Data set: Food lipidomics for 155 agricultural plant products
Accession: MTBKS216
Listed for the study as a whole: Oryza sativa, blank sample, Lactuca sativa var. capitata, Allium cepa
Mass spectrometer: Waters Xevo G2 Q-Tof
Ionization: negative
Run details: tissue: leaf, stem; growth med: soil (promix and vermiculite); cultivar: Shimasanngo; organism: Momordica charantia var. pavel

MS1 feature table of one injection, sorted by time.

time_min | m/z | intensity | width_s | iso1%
9.63 | 322.719 | 2.8e2 | 3 | -
9.63 | 199.809 | 2.4e2 | 1 | -
9.65 | 106.042 | 2.7e2 | 5 | -
9.65 | 146.968 | 5.3e2 | 3 | -
9.65 | 732.440 | 3.1e2 | 1 | -
9.66 | 938.536 | 2.6e2 | 2 | -
9.66 | 699.492 | 2.5e2 | 3 | -
9.66 | 693.450 | 7.1e2 | 7 | -
9.66 | 697.475 | 4.7e2 | 3 | -
9.66 | 137.008 | 3.9e2 | 1 | -
9.66 | 142.881 | 2.5e2 | 3 | -
9.67 | 937.540 | 4.2e2 | 5 | -
9.67 | 101.933 | 3.8e2 | 1 | -
9.67 | 485.286 | 2.5e2 | 3 | -
9.68 | 939.536 | 2.0e2 | 4 | -
9.68 | 199.809 | 3.2e2 | 2 | -
9.68 | 692.456 | 2.3e2 | 3 | -
9.68 | 755.424 | 2.2e2 | 4 | -
9.69 | 734.457 | 2.9e2 | 3 | -
9.69 | 951.516 | 2.7e2 | 2 | -
9.69 | 695.467 | 6.4e2 | 8 | -
9.69 | 672.469 | 6.1e2 | 2 | -
9.70 | 697.486 | 2.8e2 | 2 | -
9.70 | 146.963 | 2.5e2 | 2 | -
9.70 | 257.815 | 2.1e2 | 2 | -
9.71 | 221.847 | 3.0e2 | 4 | -
9.71 | 125.036 | 2.0e2 | 2 | -
9.72 | 134.033 | 5.2e2 | 1 | -
9.72 | 200.861 | 4.3e2 | 2 | -
9.72 | 937.527 | 3.1e2 | 2 | -
9.72 | 123.057 | 2.5e2 | 3 | -
9.72 | 952.508 | 2.4e2 | 1 | -
9.72 | 324.716 | 2.0e2 | 2 | -
9.73 | 219.850 | 3.0e2 | 2 | -
9.73 | 691.425 | 4.7e2 | 3 | -
9.73 | 160.053 | 2.3e2 | 1 | -
9.73 | 101.934 | 2.0e2 | 2 | -
9.74 | 148.051 | 2.1e2 | 8 | -
9.75 | 219.845 | 4.1e2 | 9 | -
9.75 | 199.808 | 4.3e2 | 3 | -
9.75 | 139.008 | 2.8e2 | 2 | -
9.75 | 144.883 | 4.8e2 | 2 | -
9.75 | 937.545 | 3.9e2 | 8 | -
9.76 | 1004.845 | 6.1e2 | 5 | -
9.76 | 121.040 | 2.4e2 | 4 | -
9.77 | 954.540 | 2.8e2 | 2 | -
9.77 | 756.451 | 3.2e2 | 2 | -
9.77 | 697.490 | 3.1e2 | 2 | -
9.77 | 136.053 | 2.2e2 | 3 | -
9.77 | 868.609 | 2.1e2 | 5 | -
9.78 | 197.808 | 7.7e2 | 4 | -
9.78 | 123.056 | 4.0e2 | 2 | -
9.78 | 795.400 | 2.5e2 | 2 | -
9.78 | 951.504 | 2.4e2 | 2 | -
9.78 | 694.454 | 2.3e2 | 4 | -
9.79 | 322.712 | 3.3e2 | 2 | -
9.80 | 106.037 | 3.6e2 | 3 | -
9.80 | 255.817 | 1.9e2 | 2 | -
9.80 | 299.203 | 5.4e2 | 7 | -
9.81 | 670.446 | 4.8e2 | 2 | -
9.81 | 322.716 | 3.1e2 | 2 | -
9.81 | 137.037 | 2.2e2 | 2 | -
9.81 | 485.278 | 2.1e2 | 2 | -
9.81 | 671.464 | 7.8e2 | 8 | -
9.81 | 180.841 | 6.9e2 | 5 | -
9.81 | 697.474 | 2.9e2 | 1 | -
9.82 | 691.432 | 4.9e2 | 5 | -
9.82 | 146.971 | 3.4e2 | 2 | -
9.82 | 953.533 | 2.4e2 | 2 | -
9.82 | 319.228 | 2.0e2 | 5 | -
9.82 | 120.055 | 2.5e2 | 1 | -
9.82 | 240.872 | 2.2e2 | 2 | -
9.83 | 197.811 | 6.2e2 | 2 | -
9.84 | 134.893 | 2.4e2 | 2 | -
9.84 | 952.524 | 2.7e2 | 2 | -
9.84 | 951.523 | 2.7e2 | 3 | -
9.85 | 700.492 | 2.1e2 | 3 | -
9.85 | 136.050 | 2.3e2 | 2 | -
9.85 | 756.457 | 2.1e2 | 3 | -
9.86 | 255.818 | 2.0e2 | 2 | -
9.86 | 261.893 | 2.0e2 | 3 | -
9.86 | 324.713 | 2.0e2 | 3 | -
9.87 | 124.054 | 2.5e2 | 2 | -
9.87 | 492.120 | 2.1e2 | 1 | -
9.87 | 937.525 | 5.5e2 | 1 | -
9.87 | 137.011 | 2.5e2 | 3 | -
9.87 | 754.434 | 2.2e2 | 2 | -
9.87 | 755.434 | 2.0e2 | 2 | -
9.87 | 144.883 | 5.2e2 | 2 | -
9.87 | 159.975 | 2.2e2 | 2 | -
9.88 | 299.199 | 5.5e2 | 4 | -
9.88 | 146.881 | 2.7e2 | 2 | -
9.88 | 142.882 | 2.5e2 | 12 | -
9.88 | 672.469 | 4.8e2 | 7 | -
9.88 | 177.858 | 1.9e2 | 2 | -
9.89 | 137.035 | 2.4e2 | 3 | -
9.89 | 756.444 | 3.4e2 | 2 | 43
9.90 | 123.059 | 3.5e2 | 4 | -
9.90 | 110.039 | 2.3e2 | 2 | -
9.91 | 732.450 | 2.2e2 | 3 | -
9.91 | 124.051 | 2.1e2 | 3 | -
9.92 | 146.963 | 3.6e2 | 3 | -
9.92 | 134.033 | 4.4e2 | 2 | -
9.93 | 780.450 | 2.4e2 | 2 | -
9.93 | 691.429 | 5.2e2 | 2 | -
9.94 | 195.812 | 5.4e2 | 10 | -
9.94 | 937.545 | 3.6e2 | 2 | -
9.95 | 121.041 | 2.3e2 | 2 | -
9.95 | 157.935 | 2.1e2 | 2 | -
9.95 | 144.921 | 1.9e2 | 2 | -
9.95 | 322.718 | 4.9e2 | 6 | -
9.97 | 299.205 | 7.6e2 | 3 | -
9.97 | 695.467 | 6.5e2 | 9 | 33
9.97 | 255.823 | 2.9e2 | 2 | -
9.97 | 937.533 | 4.2e2 | 5 | -
9.97 | 219.848 | 3.7e2 | 3 | -
9.97 | 142.886 | 2.3e2 | 7 | -
9.97 | 159.978 | 2.0e2 | 4 | -
9.97 | 670.451 | 4.6e2 | 6 | -
9.98 | 144.882 | 4.9e2 | 2 | -
9.98 | 691.437 | 4.8e2 | 3 | 43
9.98 | 197.810 | 6.9e2 | 8 | -
9.98 | 732.448 | 3.4e2 | 3 | -
9.99 | 694.455 | 4.0e2 | 3 | -
9.99 | 695.473 | 6.1e2 | 8 | -
9.99 | 187.945 | 3.4e2 | 4 | -
10.00 | 146.966 | 3.5e2 | 5 | -
10.00 | 160.892 | 2.5e2 | 2 | -
10.01 | 144.879 | 3.4e2 | 3 | -
10.02 | 124.049 | 2.1e2 | 1 | -
10.02 | 697.493 | 2.8e2 | 1 | -
10.02 | 221.843 | 2.2e2 | 4 | -
10.03 | 695.463 | 4.6e2 | 2 | -
10.03 | 692.431 | 2.5e2 | 2 | -
10.03 | 142.882 | 5.4e2 | 2 | -
10.04 | 694.461 | 4.0e2 | 4 | -
10.04 | 219.846 | 3.6e2 | 3 | -
10.04 | 697.477 | 3.3e2 | 2 | -
10.04 | 756.430 | 2.6e2 | 2 | -
10.05 | 159.974 | 3.4e2 | 2 | -
10.05 | 670.458 | 4.2e2 | 6 | -
10.05 | 732.446 | 2.3e2 | 2 | -
10.05 | 144.924 | 1.9e2 | 3 | -
10.06 | 951.525 | 2.6e2 | 4 | -
10.06 | 758.467 | 2.2e2 | 2 | -
10.07 | 691.438 | 5.2e2 | 5 | 55
10.07 | 150.067 | 2.3e2 | 4 | -
10.07 | 142.883 | 2.8e2 | 8 | -
10.07 | 696.472 | 2.6e2 | 4 | -
10.07 | 159.979 | 2.6e2 | 2 | -
10.08 | 318.715 | 2.2e2 | 2 | -
10.09 | 672.472 | 4.0e2 | 10 | -
10.09 | 255.827 | 2.1e2 | 3 | -
10.09 | 673.482 | 2.9e2 | 3 | -
10.10 | 671.469 | 7.4e2 | 2 | -
10.10 | 756.455 | 3.5e2 | 4 | 29
10.10 | 698.470 | 3.3e2 | 2 | -
10.10 | 121.037 | 2.4e2 | 2 | -
10.10 | 134.038 | 2.3e2 | 2 | -
10.10 | 180.840 | 7.4e2 | 6 | -
10.11 | 754.426 | 3.5e2 | 5 | -
10.11 | 195.810 | 5.4e2 | 3 | -
10.11 | 732.444 | 2.6e2 | 4 | -
10.12 | 691.427 | 6.8e2 | 2 | -
10.12 | 144.886 | 2.4e2 | 2 | -
10.12 | 197.810 | 5.6e2 | 5 | -
10.12 | 106.042 | 3.3e2 | 4 | -
10.14 | 146.966 | 4.3e2 | 5 | -
10.15 | 219.847 | 6.5e2 | 3 | -
10.15 | 221.844 | 2.7e2 | 4 | -
10.15 | 197.814 | 5.2e2 | 1 | -
10.15 | 937.527 | 3.5e2 | 6 | -
10.15 | 322.719 | 3.2e2 | 4 | -
10.15 | 694.449 | 2.9e2 | 3 | -
10.16 | 322.712 | 3.8e2 | 3 | -
10.16 | 697.489 | 2.5e2 | 4 | -
10.17 | 116.925 | 3.6e2 | 1 | -
10.17 | 694.460 | 2.7e2 | 5 | -
10.17 | 112.999 | 2.4e2 | 2 | -
10.18 | 320.717 | 3.7e2 | 2 | -
10.18 | 148.052 | 2.7e2 | 2 | -
10.18 | 255.830 | 2.0e2 | 2 | -
10.18 | 110.036 | 2.0e2 | 2 | -
10.18 | 157.930 | 2.7e2 | 2 | -
10.18 | 324.712 | 2.6e2 | 1 | -
10.18 | 106.043 | 2.2e2 | 2 | -
10.19 | 123.057 | 2.0e2 | 5 | -
10.19 | 144.880 | 3.3e2 | 3 | -
10.19 | 199.808 | 3.1e2 | 1 | -
10.20 | 756.453 | 2.9e2 | 4 | 40
10.20 | 195.813 | 6.2e2 | 2 | -
10.20 | 299.204 | 6.0e2 | 7 | -
10.20 | 180.844 | 7.3e2 | 4 | -
10.20 | 733.451 | 2.8e2 | 2 | -
10.21 | 754.439 | 2.7e2 | 2 | -
10.21 | 951.518 | 2.3e2 | 2 | -
10.21 | 691.437 | 5.5e2 | 8 | -
10.22 | 695.463 | 5.3e2 | 3 | 31
10.22 | 160.892 | 2.6e2 | 2 | -
10.22 | 139.008 | 2.0e2 | 2 | -
10.22 | 136.051 | 3.8e2 | 5 | -
10.23 | 694.445 | 5.0e2 | 2 | -
10.24 | 320.721 | 3.9e2 | 2 | -
10.24 | 951.512 | 3.8e2 | 4 | -
10.24 | 255.827 | 2.0e2 | 3 | -
10.24 | 197.811 | 4.8e2 | 2 | -
10.24 | 952.528 | 2.8e2 | 3 | -
10.24 | 219.842 | 2.3e2 | 2 | -
10.25 | 187.944 | 2.3e2 | 2 | -
10.25 | 134.896 | 3.6e2 | 2 | -
10.25 | 754.436 | 2.9e2 | 3 | -
10.26 | 146.968 | 2.7e2 | 4 | -
10.26 | 146.877 | 2.1e2 | 3 | -
10.26 | 693.453 | 7.2e2 | 8 | -
10.26 | 144.884 | 6.3e2 | 2 | -
10.26 | 148.052 | 3.2e2 | 2 | -
10.26 | 756.442 | 2.9e2 | 6 | -
10.26 | 134.037 | 1.9e2 | 2 | -
10.27 | 322.718 | 3.6e2 | 4 | -
10.27 | 199.808 | 3.3e2 | 3 | -
10.27 | 758.473 | 2.3e2 | 3 | -
10.27 | 121.039 | 2.1e2 | 1 | -
10.28 | 124.050 | 3.2e2 | 2 | -
10.28 | 937.540 | 2.1e2 | 2 | -
10.28 | 320.721 | 3.8e2 | 2 | -
10.29 | 694.457 | 3.4e2 | 3 | -
10.29 | 219.846 | 4.4e2 | 6 | -
10.29 | 106.039 | 3.7e2 | 3 | -
10.30 | 694.441 | 5.4e2 | 2 | -
10.30 | 732.441 | 3.6e2 | 2 | -
10.30 | 136.054 | 2.1e2 | 4 | -
10.30 | 320.717 | 3.9e2 | 4 | -
10.31 | 691.434 | 3.2e2 | 4 | -
10.32 | 146.966 | 3.7e2 | 4 | -
10.32 | 692.439 | 2.7e2 | 1 | -
10.32 | 106.043 | 2.5e2 | 2 | -
10.33 | 671.475 | 6.6e2 | 5 | -
10.33 | 670.458 | 3.5e2 | 2 | -
10.33 | 938.538 | 3.7e2 | 6 | -
10.34 | 199.807 | 2.6e2 | 4 | -
10.35 | 756.462 | 2.3e2 | 3 | -
10.35 | 197.806 | 4.7e2 | 2 | -
10.35 | 732.440 | 3.4e2 | 2 | -
10.35 | 868.616 | 3.3e2 | 2 | -
10.36 | 693.461 | 5.0e2 | 2 | -
10.36 | 255.821 | 2.8e2 | 2 | -
10.36 | 142.881 | 2.7e2 | 2 | -
10.36 | 696.465 | 3.5e2 | 7 | -
10.36 | 485.290 | 2.7e2 | 4 | -
10.36 | 953.518 | 2.3e2 | 2 | -
10.37 | 732.459 | 2.6e2 | 2 | -
10.39 | 937.529 | 3.9e2 | 4 | -
10.39 | 219.850 | 3.2e2 | 2 | -
10.39 | 257.819 | 2.9e2 | 2 | -
10.39 | 130.036 | 5.2e2 | 2 | -
10.39 | 221.844 | 2.3e2 | 4 | -
10.39 | 695.465 | 5.0e2 | 12 | -
10.39 | 299.199 | 3.9e2 | 3 | -
10.40 | 101.935 | 2.6e2 | 2 | -
10.40 | 756.452 | 2.0e2 | 2 | -
10.41 | 697.485 | 3.7e2 | 3 | -
10.41 | 322.713 | 3.7e2 | 3 | -
10.41 | 146.969 | 3.4e2 | 4 | -
10.41 | 110.038 | 2.2e2 | 2 | -
10.42 | 200.855 | 2.8e2 | 1 | -
10.42 | 430.635 | 2.6e2 | 2 | -
10.43 | 119.947 | 2.9e2 | 2 | -
10.43 | 734.464 | 2.0e2 | 5 | -
10.43 | 299.203 | 5.1e2 | 4 | -
10.43 | 696.478 | 3.6e2 | 2 | -
10.43 | 951.521 | 2.1e2 | 3 | -
10.43 | 127.051 | 2.0e2 | 3 | -
10.43 | 162.846 | 2.0e2 | 3 | -
10.44 | 144.881 | 4.0e2 | 5 | -
10.44 | 757.452 | 2.0e2 | 4 | -
10.44 | 123.058 | 3.1e2 | 2 | -
10.44 | 320.718 | 3.3e2 | 5 | -
10.44 | 199.806 | 2.3e2 | 3 | -
10.45 | 322.719 | 4.2e2 | 2 | -
10.45 | 221.842 | 3.8e2 | 4 | -
10.45 | 754.415 | 2.5e2 | 2 | -
10.47 | 756.446 | 3.0e2 | 4 | -
10.47 | 130.037 | 2.0e2 | 2 | -
10.47 | 257.815 | 3.5e2 | 2 | -
10.47 | 937.544 | 3.2e2 | 3 | -
10.47 | 142.885 | 2.2e2 | 2 | -
10.47 | 670.458 | 5.3e2 | 8 | -
10.47 | 672.482 | 3.3e2 | 2 | -
10.47 | 729.413 | 2.5e2 | 1 | -
10.48 | 102.933 | 1.9e2 | 2 | -
10.49 | 952.519 | 2.2e2 | 2 | -
10.49 | 299.206 | 6.3e2 | 3 | -
10.50 | 299.198 | 4.3e2 | 2 | -
10.50 | 106.038 | 2.7e2 | 3 | -
10.50 | 694.447 | 6.2e2 | 1 | -
10.50 | 197.811 | 5.3e2 | 8 | -
10.50 | 146.969 | 2.8e2 | 2 | -
10.50 | 318.720 | 2.3e2 | 2 | -
10.51 | 142.882 | 2.2e2 | 2 | -
10.52 | 691.441 | 5.0e2 | 4 | -
10.52 | 195.817 | 2.3e2 | 3 | -
10.52 | 148.051 | 3.2e2 | 1 | -
10.52 | 123.054 | 2.0e2 | 3 | -
10.52 | 673.489 | 2.4e2 | 2 | -
10.52 | 169.875 | 2.0e2 | 2 | -
10.53 | 693.450 | 6.2e2 | 8 | -
10.53 | 195.812 | 4.6e2 | 3 | -
10.53 | 138.032 | 2.5e2 | 2 | -
10.54 | 199.805 | 4.6e2 | 4 | -
10.54 | 142.886 | 2.4e2 | 3 | -
10.54 | 322.712 | 5.7e2 | 2 | -
10.54 | 754.420 | 3.0e2 | 3 | -
10.54 | 732.450 | 2.8e2 | 2 | -
10.54 | 123.057 | 2.7e2 | 5 | -
10.54 | 182.839 | 2.5e2 | 2 | -
10.54 | 128.039 | 2.2e2 | 2 | -
10.54 | 754.433 | 3.9e2 | 3 | -
10.54 | 756.449 | 2.8e2 | 2 | -
10.55 | 320.717 | 3.9e2 | 4 | -
10.55 | 696.467 | 3.0e2 | 3 | -
10.56 | 694.453 | 4.1e2 | 3 | -
10.56 | 160.894 | 2.2e2 | 2 | -
10.56 | 134.037 | 2.9e2 | 2 | -
10.57 | 144.879 | 3.4e2 | 2 | -
10.57 | 134.897 | 2.3e2 | 2 | -
10.57 | 692.446 | 2.6e2 | 4 | -
10.59 | 695.470 | 5.8e2 | 2 | -
10.59 | 221.844 | 2.4e2 | 3 | -
10.60 | 299.206 | 6.8e2 | 4 | -
10.60 | 734.468 | 2.5e2 | 2 | -
10.61 | 146.968 | 4.5e2 | 1 | -
10.61 | 182.835 | 3.1e2 | 2 | -
10.62 | 937.535 | 3.5e2 | 6 | -
10.62 | 148.049 | 2.8e2 | 2 | -
10.62 | 199.809 | 3.7e2 | 3 | -
10.62 | 136.053 | 3.5e2 | 2 | -
10.62 | 939.529 | 2.2e2 | 3 | -
10.62 | 130.043 | 2.0e2 | 2 | -
10.63 | 672.470 | 5.0e2 | 3 | -
10.63 | 123.055 | 3.5e2 | 2 | -
10.63 | 320.719 | 4.6e2 | 2 | -
10.63 | 695.458 | 4.2e2 | 3 | -
10.64 | 693.449 | 4.8e2 | 2 | -
10.64 | 756.436 | 5.7e2 | 1 | -
10.64 | 691.432 | 3.6e2 | 7 | -
10.64 | 695.470 | 5.1e2 | 3 | -
10.64 | 142.883 | 4.6e2 | 2 | -
10.64 | 146.966 | 4.5e2 | 5 | -
10.64 | 219.848 | 3.9e2 | 2 | -
10.65 | 322.717 | 3.6e2 | 4 | -
10.65 | 136.053 | 2.5e2 | 4 | -
10.66 | 221.845 | 3.2e2 | 2 | -
10.66 | 670.462 | 5.1e2 | 6 | -
10.67 | 197.806 | 7.0e2 | 4 | -
10.67 | 734.458 | 3.0e2 | 4 | -
10.67 | 106.041 | 2.0e2 | 2 | -
10.68 | 299.200 | 6.5e2 | 3 | -
10.68 | 144.879 | 3.2e2 | 2 | -
10.68 | 195.812 | 6.4e2 | 4 | -
10.68 | 754.441 | 3.8e2 | 4 | -
10.69 | 199.803 | 4.2e2 | 5 | -
10.69 | 123.061 | 4.0e2 | 2 | -
10.69 | 127.050 | 2.5e2 | 2 | -
10.69 | 691.442 | 3.2e2 | 1 | -
10.69 | 697.483 | 3.0e2 | 2 | -
10.69 | 243.904 | 2.7e2 | 1 | -
10.70 | 107.025 | 2.0e2 | 1 | -
10.70 | 134.042 | 3.7e2 | 1 | -
10.71 | 150.064 | 2.0e2 | 2 | -
10.71 | 770.422 | 2.0e2 | 2 | -
10.72 | 691.434 | 5.1e2 | 2 | -
10.73 | 693.449 | 6.1e2 | 3 | -
10.73 | 937.523 | 3.3e2 | 4 | -
10.73 | 322.717 | 2.9e2 | 5 | -
10.73 | 670.453 | 4.2e2 | 2 | -
10.74 | 695.468 | 5.0e2 | 7 | -
10.74 | 324.708 | 2.3e2 | 2 | -
10.74 | 320.723 | 2.4e2 | 2 | -
10.74 | 110.036 | 2.1e2 | 2 | -
10.74 | 107.024 | 2.0e2 | 2 | -
10.75 | 199.808 | 3.1e2 | 3 | -
10.75 | 221.838 | 2.6e2 | 2 | -
10.75 | 148.056 | 2.2e2 | 1 | -
10.76 | 754.431 | 2.9e2 | 3 | -
10.76 | 187.940 | 2.2e2 | 2 | -
10.76 | 125.036 | 2.8e2 | 2 | -
10.76 | 146.968 | 5.6e2 | 5 | -
10.77 | 109.043 | 7.3e2 | 3 | -
10.77 | 951.504 | 2.1e2 | 3 | -
10.78 | 693.458 | 4.6e2 | 1 | -
10.78 | 320.718 | 4.2e2 | 6 | -
10.78 | 299.207 | 4.2e2 | 2 | -
10.78 | 694.455 | 3.4e2 | 4 | -
10.78 | 672.474 | 3.2e2 | 3 | -
10.78 | 696.476 | 2.0e2 | 2 | -
10.78 | 106.036 | 2.1e2 | 3 | -
10.79 | 219.845 | 3.1e2 | 2 | -
10.80 | 756.444 | 3.8e2 | 4 | -
10.81 | 134.036 | 2.4e2 | 4 | -
10.81 | 697.494 | 2.2e2 | 3 | -
